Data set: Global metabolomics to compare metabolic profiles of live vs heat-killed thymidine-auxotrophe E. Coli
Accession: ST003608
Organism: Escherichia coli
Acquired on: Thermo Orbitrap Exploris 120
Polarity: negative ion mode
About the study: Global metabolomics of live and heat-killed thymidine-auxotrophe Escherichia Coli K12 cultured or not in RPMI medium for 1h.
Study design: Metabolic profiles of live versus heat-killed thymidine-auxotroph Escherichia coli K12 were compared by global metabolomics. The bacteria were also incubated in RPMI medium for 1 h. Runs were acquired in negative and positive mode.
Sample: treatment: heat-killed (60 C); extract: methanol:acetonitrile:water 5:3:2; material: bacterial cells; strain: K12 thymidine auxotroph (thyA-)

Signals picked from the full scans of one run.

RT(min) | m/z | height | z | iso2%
2.46 | 525.357 | 1.9e5 | - | -
2.46 | 704.595 | 1.6e5 | - | -
2.46 | 91.816 | 1.5e5 | - | -
2.46 | 418.344 | 1.4e5 | - | -
2.46 | 110.811 | 1.4e5 | - | -
2.46 | 612.386 | 1.2e5 | - | -
2.46 | 901.584 | 1.1e5 | - | -
2.46 | 187.098 | 8.7e4 | - | -
2.46 | 681.553 | 6.8e5 | - | -
2.46 | 708.591 | 2.5e5 | - | -
2.46 | 134.897 | 2.2e5 | - | -
2.46 | 591.343 | 1.9e5 | - | -
2.46 | 707.587 | 1.9e5 | - | -
2.46 | 227.202 | 1.3e5 | - | -
2.46 | 630.370 | 1.1e5 | - | -
2.47 | 593.259 | 1.9e5 | - | -
2.47 | 723.578 | 2.6e5 | - | -
2.47 | 389.331 | 2.5e5 | - | -
2.47 | 443.268 | 2.2e5 | - | -
2.47 | 121.030 | 2.1e5 | - | -
2.47 | 758.527 | 2.0e5 | - | -
2.47 | 147.019 | 1.7e5 | - | -
2.48 | 455.278 | 3.6e5 | - | -
2.48 | 285.244 | 2.8e5 | - | -
2.48 | 506.208 | 2.1e5 | - | -
2.48 | 351.231 | 1.8e5 | - | -
2.48 | 661.358 | 1.5e5 | - | -
2.48 | 255.088 | 1.1e5 | - | -
2.48 | 635.449 | 1.0e5 | - | -
2.48 | 703.599 | 2.8e5 | - | -
2.48 | 367.249 | 2.2e5 | - | -
2.48 | 321.220 | 1.1e5 | - | -
2.49 | 389.283 | 2.1e5 | - | -
2.49 | 127.341 | 1.9e5 | - | -
2.49 | 763.513 | 1.8e5 | - | -
2.49 | 365.239 | 1.8e5 | - | -
2.49 | 445.230 | 1.6e5 | - | -
2.49 | 266.151 | 1.3e5 | - | -
2.49 | 91.317 | 3.6e5 | - | -
2.49 | 419.133 | 2.0e5 | - | -
